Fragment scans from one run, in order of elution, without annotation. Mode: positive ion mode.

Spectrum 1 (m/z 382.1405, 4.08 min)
163.001 56
182.114 64
213.047 59
279.103 69
303.300 77
311.945 67
323.109 77
336.148 62
337.002 92
337.850 85
338.008 100
339.006 74
363.265 67
367.062 62

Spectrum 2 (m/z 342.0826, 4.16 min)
105.030 76
106.032 11
149.057 100
150.060 8
163.075 5
239.000 16
265.014 14
267.017 9
281.032 8
283.025 74
284.030 12
285.027 6
340.115 11
342.081 19

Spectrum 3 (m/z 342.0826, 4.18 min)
105.030 61
106.033 10
149.057 100
150.062 6
163.075 9
182.969 7
238.998 19
265.015 16
281.031 11
283.027 91
284.029 10
285.024 6
340.111 11
342.084 7

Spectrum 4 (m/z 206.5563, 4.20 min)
81.027 6
105.030 100
106.036 10
147.978 6
155.016 7
160.990 12
178.997 7
195.050 35
196.993 5
197.017 6
197.055 6
200.988 12

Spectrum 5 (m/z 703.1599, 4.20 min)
334.102 8
337.105 6
338.105 7
347.127 6
389.040 11
391.041 8
391.175 14
407.056 100
408.065 25
409.055 62
412.080 8
446.942 7
664.721 6
703.164 6

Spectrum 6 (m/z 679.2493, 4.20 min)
337.104 100
364.098 7
364.128 10
365.136 97
366.145 33
378.001 9
417.140 7
467.029 7
468.687 8
471.104 9
538.809 12
574.743 8
580.226 7
677.440 21

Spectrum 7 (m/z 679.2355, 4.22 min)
83.045 6
147.113 5
337.102 41
337.134 16
338.109 17
338.275 7
347.050 5
365.138 100
365.923 8
366.144 21
452.262 5
631.782 5
665.987 6
677.437 9

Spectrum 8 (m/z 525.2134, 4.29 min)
81.067 9
194.125 8
282.154 7
305.088 8
333.053 7
339.283 8
347.206 7
407.187 7
409.133 9
417.069 8
485.301 8
505.256 10
515.278 10
525.212 100

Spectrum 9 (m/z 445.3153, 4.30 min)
85.094 7
123.110 8
199.106 11
242.193 8
307.083 7
311.082 8
311.189 8
325.129 7
337.107 12
367.174 7
389.129 9
393.262 11
421.158 8
445.312 100

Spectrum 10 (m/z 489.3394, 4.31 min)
123.036 9
187.098 9
232.128 16
233.079 7
266.242 9
359.226 7
363.787 8
391.077 8
444.954 7
445.235 9
451.021 8
473.237 10
487.272 16
489.340 100

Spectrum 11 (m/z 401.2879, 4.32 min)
115.958 6
247.130 4
311.289 6
315.977 4
345.142 4
356.995 11
357.987 5
358.998 5
362.004 4
367.003 9
376.997 7
399.244 4
399.314 9
401.289 100

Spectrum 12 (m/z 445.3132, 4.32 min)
133.971 4
150.062 4
254.152 6
283.219 4
304.124 6
323.203 4
337.090 4
338.992 4
371.209 4
427.352 7
443.083 4
443.193 6
443.285 7
445.315 100

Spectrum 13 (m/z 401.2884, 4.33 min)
115.960 4
124.069 2
265.036 2
271.069 3
277.149 2
326.990 2
357.001 3
367.004 4
370.358 2
376.996 3
379.000 3
385.667 2
399.348 2
401.288 100

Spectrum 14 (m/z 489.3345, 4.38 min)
125.091 7
233.082 7
257.105 7
277.964 6
294.885 6
335.728 6
398.212 7
451.138 8
463.029 7
464.200 6
465.937 7
487.260 10
487.562 7
489.340 100

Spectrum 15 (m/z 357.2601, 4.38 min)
163.075 8
163.099 5
173.072 8
190.092 10
239.086 7
285.059 5
305.034 6
321.282 5
333.103 7
337.272 6
355.270 6
357.263 100

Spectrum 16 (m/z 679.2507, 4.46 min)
337.104 100
338.108 26
339.112 4
365.136 60
366.138 13
676.402 2

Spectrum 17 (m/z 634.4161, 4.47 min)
142.085 16
154.083 15
172.104 8
177.131 8
294.180 8
365.134 47
366.138 19
454.353 100
454.418 11
455.355 22
511.534 8
574.177 8
632.380 13
632.885 26

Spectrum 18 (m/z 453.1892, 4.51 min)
105.029 6
133.084 6
155.006 9
175.109 6
221.106 6
245.031 6
320.695 7
329.006 6
338.127 6
352.168 6
393.037 6
416.323 7
433.310 6
453.189 100

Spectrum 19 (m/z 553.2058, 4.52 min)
134.086 3
177.087 2
177.112 3
206.778 3
333.099 2
388.306 4
507.055 3
523.790 3
550.321 5
550.635 3
551.321 19
551.570 12
551.654 13
553.203 100

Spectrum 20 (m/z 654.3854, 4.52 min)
85.099 5
89.053 8
124.079 6
133.083 9
144.076 6
188.102 6
337.104 40
338.109 7
651.317 5
652.026 6
652.319 6
652.376 11
652.730 6
654.384 100

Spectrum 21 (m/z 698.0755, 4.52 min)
89.055 10
133.082 11
144.076 14
188.101 13
189.109 9
232.128 10
267.184 9
353.195 13
365.136 10
399.753 9
695.328 13
696.084 15
696.435 22
698.078 100

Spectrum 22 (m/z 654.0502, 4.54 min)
89.053 6
133.081 6
144.074 3
177.108 5
188.099 6
247.208 3
335.165 4
365.139 4
451.227 3
516.514 3
630.365 3
652.044 4
652.399 11
654.049 100

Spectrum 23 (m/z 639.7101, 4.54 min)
89.055 6
133.082 11
165.088 5
166.088 3
177.110 9
199.133 4
232.127 8
291.236 5
297.168 3
365.128 4
637.364 10
637.712 11
638.038 14
639.710 100

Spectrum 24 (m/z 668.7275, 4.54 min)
133.085 7
137.130 4
188.107 4
232.123 6
240.135 5
311.708 5
327.248 7
366.137 6
367.144 6
377.233 5
595.337 5
666.720 10
667.060 13
668.726 100

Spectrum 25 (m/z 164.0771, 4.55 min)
105.029 100
106.033 6
164.077 41

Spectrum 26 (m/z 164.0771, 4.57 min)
105.030 100
106.033 8
164.077 34

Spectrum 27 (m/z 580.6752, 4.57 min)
85.095 3
89.055 7
127.146 3
133.082 8
144.073 5
165.090 3
177.109 4
188.102 3
210.118 2
232.129 3
254.144 3
578.668 11
579.005 15
580.672 100

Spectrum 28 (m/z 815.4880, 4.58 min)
89.056 2
133.083 5
166.090 1
177.110 3
225.126 1
232.128 2
243.146 2
291.231 2
782.471 2
804.997 2
812.476 4
813.007 12
813.511 10
815.487 100

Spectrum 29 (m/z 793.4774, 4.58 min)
89.055 3
133.082 5
165.087 1
177.112 3
219.122 1
221.139 1
247.203 1
265.165 2
291.233 3
365.135 1
790.466 3
790.993 10
791.498 10
793.474 100

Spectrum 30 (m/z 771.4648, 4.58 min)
89.055 4
133.083 5
144.073 1
177.111 3
221.136 2
247.205 2
291.233 3
292.236 1
407.198 1
427.108 3
768.449 5
768.973 7
769.478 8
771.460 100

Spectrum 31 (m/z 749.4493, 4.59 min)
89.055 2
131.067 1
133.083 5
177.110 6
221.137 2
243.151 2
247.205 2
265.162 2
291.231 2
738.455 2
746.436 2
746.967 12
747.474 10
749.447 100

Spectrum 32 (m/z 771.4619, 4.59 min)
89.057 2
133.083 6
166.090 2
177.113 2
221.137 2
232.126 2
247.207 2
265.164 1
291.228 2
427.106 2
768.455 3
768.980 12
769.486 12
771.459 100

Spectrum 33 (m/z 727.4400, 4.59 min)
89.056 3
133.084 5
155.097 2
177.110 5
199.125 2
221.138 2
243.153 1
247.207 2
265.164 2
291.233 2
724.424 3
724.954 9
725.458 8
727.434 100

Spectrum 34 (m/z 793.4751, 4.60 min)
89.055 2
133.084 4
166.089 2
177.112 2
188.102 2
247.210 2
265.164 2
291.228 3
365.139 3
760.469 2
790.467 2
791.000 9
791.497 14
793.475 100

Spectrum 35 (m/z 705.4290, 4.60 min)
365.136 100
366.140 19
705.422 21

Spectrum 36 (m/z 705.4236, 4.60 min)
133.082 2
365.136 100
366.140 19
702.941 6
703.445 5
705.422 55

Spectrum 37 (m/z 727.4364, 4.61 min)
89.055 2
133.084 5
166.088 2
177.111 3
199.125 1
221.137 1
247.206 1
265.165 1
291.231 2
451.232 1
724.426 3
724.953 10
725.456 7
727.435 100

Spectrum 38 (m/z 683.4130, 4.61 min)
89.054 3
133.084 5
177.111 3
221.136 2
247.206 2
265.165 2
337.107 2
338.108 2
365.136 4
366.142 3
680.396 2
680.928 7
681.429 4
683.409 100

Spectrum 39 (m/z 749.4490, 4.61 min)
87.040 1
89.056 2
133.083 6
144.072 1
155.096 1
177.110 2
188.106 1
209.115 1
291.233 3
716.448 1
746.449 3
746.966 9
747.467 7
749.447 100

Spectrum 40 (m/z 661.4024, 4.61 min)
87.041 1
89.055 4
133.082 3
165.088 1
177.111 3
199.124 2
221.137 2
247.206 2
291.231 2
365.138 6
658.389 2
658.918 6
659.414 4
661.396 100

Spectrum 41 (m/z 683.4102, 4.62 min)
89.055 1
133.083 5
155.097 1
177.111 4
199.127 1
221.137 2
265.166 1
365.139 2
366.142 1
672.413 1
680.393 2
680.930 11
681.432 7
683.409 100

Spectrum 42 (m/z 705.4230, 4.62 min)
89.055 2
124.078 1
133.084 3
177.109 3
188.102 1
221.136 2
291.232 3
365.136 21
366.142 2
694.432 1
702.411 2
702.942 8
703.445 6
705.421 100

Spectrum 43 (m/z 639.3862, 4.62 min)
87.040 1
89.056 2
121.060 1
133.084 4
177.110 4
199.121 1
221.137 2
247.204 2
291.231 3
339.161 1
636.378 2
636.900 5
637.406 4
639.382 100

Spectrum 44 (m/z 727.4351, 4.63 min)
87.042 1
89.056 3
133.084 3
166.089 2
177.111 2
188.101 1
210.118 2
221.141 2
247.206 1
291.231 2
335.261 1
724.959 7
725.460 6
727.435 100

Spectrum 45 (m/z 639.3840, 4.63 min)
89.056 1
133.083 4
155.097 1
177.111 3
199.125 2
221.137 2
247.208 1
291.229 2
606.375 1
628.389 1
636.375 2
636.902 8
637.407 6
639.383 100

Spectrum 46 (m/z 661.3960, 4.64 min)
133.083 4
166.092 1
177.113 2
199.122 1
210.113 1
221.137 2
232.127 1
247.206 2
291.228 2
650.908 2
658.384 1
658.914 5
659.422 3
661.396 100

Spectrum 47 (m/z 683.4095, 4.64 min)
89.054 3
133.082 3
149.090 1
221.137 2
225.130 1
247.214 1
276.153 1
291.233 1
365.135 2
650.398 1
680.404 2
680.933 7
681.432 6
683.408 100

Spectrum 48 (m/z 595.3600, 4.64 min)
85.095 1
89.055 2
133.083 4
146.092 1
155.097 1
177.111 4
199.123 1
221.137 1
291.233 1
584.366 1
592.352 2
592.876 3
593.380 3
595.356 100

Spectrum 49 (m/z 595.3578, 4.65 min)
89.055 2
133.083 3
177.111 2
188.104 1
199.125 1
210.117 1
221.138 2
291.231 1
584.366 1
584.864 1
592.348 3
592.880 4
593.380 5
595.356 100

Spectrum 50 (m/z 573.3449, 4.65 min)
89.055 2
133.082 2
165.088 2
177.111 4
199.126 2
221.139 3
291.227 1
562.348 1
570.336 3
570.670 2
570.856 2
571.335 3
571.366 3
573.344 100

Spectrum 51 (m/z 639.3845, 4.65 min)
89.055 2
133.084 5
168.105 1
177.112 3
199.123 1
221.138 1
243.150 2
265.161 1
291.230 2
606.377 1
636.369 3
636.904 4
637.407 4
639.383 100

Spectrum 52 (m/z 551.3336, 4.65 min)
89.056 2
121.062 1
133.084 4
144.075 1
155.099 2
177.111 3
221.136 2
291.230 1
540.336 1
540.844 1
548.321 3
548.845 2
549.358 2
551.330 100

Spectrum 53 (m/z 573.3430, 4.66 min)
89.055 3
133.083 3
177.109 2
188.105 1
221.137 2
291.232 2
499.283 1
570.335 3
570.669 4
570.836 3
571.003 3
571.368 4
571.673 1
573.344 100

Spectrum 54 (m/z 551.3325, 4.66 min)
85.096 1
89.056 4
133.084 4
147.077 1
155.100 1
166.088 2
177.113 3
210.118 1
221.134 2
276.155 1
548.320 2
548.829 2
549.326 2
551.330 100

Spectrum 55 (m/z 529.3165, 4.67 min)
89.055 3
124.080 2
133.083 4
177.113 2
221.136 3
247.209 2
291.228 2
526.309 4
526.640 2
526.810 2
526.837 2
526.978 2
527.314 3
529.318 100

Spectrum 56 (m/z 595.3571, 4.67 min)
85.095 2
87.039 1
89.057 2
121.064 2
166.089 1
177.112 2
221.137 2
232.132 1
292.235 1
592.344 2
592.853 2
592.884 2
593.371 2
595.357 100

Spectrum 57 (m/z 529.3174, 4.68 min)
85.097 2
89.055 2
133.082 3
144.073 2
155.100 2
247.201 2
518.326 2
526.310 2
526.644 4
526.813 3
526.976 3
527.320 3
527.648 2
529.317 100

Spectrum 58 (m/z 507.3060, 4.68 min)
85.096 2
121.060 2
133.083 3
177.109 5
199.125 4
210.115 2
221.139 2
247.204 3
291.231 2
407.204 2
504.301 2
504.805 3
505.315 3
507.304 100

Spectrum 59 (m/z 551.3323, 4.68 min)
80.053 2
89.055 3
124.079 2
133.082 7
165.089 2
210.125 2
221.139 2
337.102 2
540.336 2
548.321 4
548.382 2
548.853 2
549.319 3
551.330 100

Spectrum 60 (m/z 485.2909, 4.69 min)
89.054 3
133.083 4
166.092 1
177.122 2
186.125 2
228.140 1
291.232 2
443.046 2
460.779 2
482.284 6
482.809 3
482.948 5
483.302 3
485.292 100

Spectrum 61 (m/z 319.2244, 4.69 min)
75.038 5
89.056 4
149.071 3
151.089 3
184.072 4
196.855 3
207.155 3
231.075 5
253.085 3
279.142 4
312.955 3
316.277 4
317.204 12
319.225 100

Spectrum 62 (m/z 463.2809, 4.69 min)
85.098 3
133.084 2
144.074 2
210.113 2
248.214 3
303.224 3
315.039 3
435.151 4
437.200 2
455.431 2
458.169 3
460.333 3
460.773 5
463.278 100

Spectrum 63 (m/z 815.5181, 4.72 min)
89.055 2
133.079 3
144.078 2
149.055 2
259.120 2
341.204 3
469.290 2
551.293 2
770.926 2
778.499 2
779.479 2
812.545 3
813.545 2
815.511 100

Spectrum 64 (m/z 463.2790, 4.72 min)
144.075 9
150.061 6
177.088 6
273.254 8
337.096 11
343.217 6
401.725 6
414.294 5
417.140 6
423.303 6
428.274 6
456.229 5
460.772 11
463.282 100

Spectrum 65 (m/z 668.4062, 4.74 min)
89.060 8
133.083 15
177.111 5
204.105 4
221.140 4
357.197 4
495.271 4
549.373 4
629.487 4
657.429 7
665.463 5
666.402 9
666.439 11
668.405 100

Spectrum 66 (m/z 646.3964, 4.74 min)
85.094 9
121.064 5
133.083 6
164.100 6
221.143 6
337.105 36
353.204 7
539.630 5
541.643 8
624.699 6
635.920 6
643.993 16
644.387 16
646.389 100

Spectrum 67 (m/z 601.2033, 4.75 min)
166.083 2
177.107 2
199.135 2
233.077 5
305.247 2
309.699 2
337.104 2
361.194 2
362.245 2
381.094 7
445.179 2
555.883 2
599.304 2
601.204 100

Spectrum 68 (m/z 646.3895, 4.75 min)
165.091 7
173.130 5
210.117 5
303.186 5
309.369 5
337.106 17
353.215 5
396.138 5
407.204 6
600.317 6
643.431 7
644.008 27
644.395 7
646.386 100

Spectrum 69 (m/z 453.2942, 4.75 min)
111.112 2
149.065 3
175.094 5
188.103 3
195.068 3
225.178 2
285.107 3
339.108 4
375.106 2
415.148 3
450.244 2
450.281 3
450.797 2
453.292 100

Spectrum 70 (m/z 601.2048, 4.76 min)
133.086 1
177.111 1
216.045 1
221.135 1
230.142 1
233.078 4
306.274 1
381.096 5
479.173 3
541.339 1
596.895 1
598.393 1
599.356 2
601.205 100

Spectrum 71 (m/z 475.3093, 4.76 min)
113.126 3
133.087 5
166.090 2
199.124 2
203.181 2
221.255 3
254.145 4
276.157 3
325.155 3
343.208 3
351.218 3
351.696 2
473.342 29
475.307 100

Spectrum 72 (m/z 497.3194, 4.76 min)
88.043 3
89.055 8
111.111 3
133.081 3
144.073 3
177.110 3
210.044 4
215.152 3
232.126 3
276.156 5
436.194 3
449.036 4
494.816 12
497.317 100

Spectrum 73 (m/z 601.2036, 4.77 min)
133.085 2
233.082 4
283.263 2
305.233 1
381.101 7
382.094 2
479.167 4
480.167 2
597.403 1
598.340 2
598.406 2
599.341 2
599.403 2
601.204 100

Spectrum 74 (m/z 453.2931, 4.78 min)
80.052 2
89.058 2
124.078 2
133.085 4
166.093 2
188.100 2
239.175 2
340.680 2
371.219 3
450.278 4
450.791 2
451.243 2
451.286 2
453.294 100

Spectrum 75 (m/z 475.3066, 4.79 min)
133.086 2
155.089 2
167.108 1
177.111 2
221.136 2
232.130 1
371.226 1
455.313 1
464.822 2
472.302 2
472.801 2
472.847 2
473.349 9
475.306 100

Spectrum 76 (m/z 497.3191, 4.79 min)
81.062 1
89.057 3
100.116 1
155.010 1
173.020 1
177.112 4
232.133 2
253.260 1
395.231 2
395.445 1
482.694 1
494.818 2
495.317 2
497.320 100

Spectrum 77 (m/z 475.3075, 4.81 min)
85.096 2
89.054 3
111.070 2
133.085 3
157.098 2
254.147 2
267.113 1
273.183 1
315.287 1
334.021 2
472.299 1
472.780 2
473.341 9
475.307 100

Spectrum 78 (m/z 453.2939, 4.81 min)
85.095 1
89.056 5
113.128 1
132.074 1
133.083 5
145.098 2
176.121 1
177.111 3
199.122 1
201.043 1
269.063 1
442.297 3
450.791 4
453.296 100

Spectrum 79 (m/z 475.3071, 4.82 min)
89.055 3
113.132 1
133.084 3
166.091 2
177.114 2
215.180 1
300.191 1
436.339 1
454.164 2
472.175 1
472.295 2
472.803 3
473.343 4
475.308 100

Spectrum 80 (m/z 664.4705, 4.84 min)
661.452 5
662.381 1
662.415 1
662.450 2
662.911 1
664.469 100

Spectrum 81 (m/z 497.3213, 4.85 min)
89.055 3
99.112 1
133.082 3
155.006 2
164.098 1
177.110 3
188.108 1
221.139 1
232.131 1
395.223 2
494.308 2
494.831 1
495.318 2
497.319 100

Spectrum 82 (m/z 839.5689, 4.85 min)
87.045 1
385.180 1
835.498 1
835.610 1
836.620 1
837.550 2
839.570 100

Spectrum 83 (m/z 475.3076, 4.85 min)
87.041 1
89.055 2
124.078 2
133.083 4
166.091 1
177.111 2
221.141 1
232.133 1
373.711 1
454.172 1
472.292 1
473.297 1
473.331 1
475.307 100

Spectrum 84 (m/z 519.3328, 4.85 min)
89.054 2
124.072 1
133.084 3
155.098 2
177.112 2
199.125 1
455.166 1
474.185 1
508.335 1
516.329 2
516.830 2
517.292 2
517.370 2
519.333 100

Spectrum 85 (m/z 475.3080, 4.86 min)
85.096 1
89.054 3
133.083 4
175.129 1
177.113 2
188.099 1
199.125 1
351.198 1
373.715 1
464.314 2
472.303 2
472.801 2
473.338 1
475.306 100

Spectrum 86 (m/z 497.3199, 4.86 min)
89.055 5
133.082 3
144.076 1
177.111 1
183.203 1
188.101 1
199.125 2
301.224 1
327.288 2
445.198 1
494.310 2
494.813 2
495.318 1
497.320 100

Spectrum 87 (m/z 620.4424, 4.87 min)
331.959 2
455.990 2
477.988 6
540.006 12
558.016 3
620.443 100

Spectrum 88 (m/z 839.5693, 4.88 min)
835.622 1
836.624 1
839.570 100

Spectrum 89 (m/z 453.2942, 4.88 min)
85.096 1
89.054 3
131.070 1
133.083 5
155.098 2
177.112 3
221.137 1
232.124 1
351.200 1
442.303 1
450.284 2
450.785 1
451.290 1
453.293 100

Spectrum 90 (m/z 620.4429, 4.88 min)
331.953 2
393.970 2
415.974 2
475.996 2
477.989 3
540.005 12
558.013 3
620.442 100

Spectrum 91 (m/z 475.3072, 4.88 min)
133.082 1
146.092 2
175.132 2
177.111 2
210.118 1
219.008 3
232.133 1
349.137 1
449.167 3
472.182 2
472.796 2
473.293 2
473.347 7
475.307 100

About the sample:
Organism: Homo sapiens
Instrument: maXis
Clinical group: healthy
Material: feces
Dataset: DrugMetabolism
Accession: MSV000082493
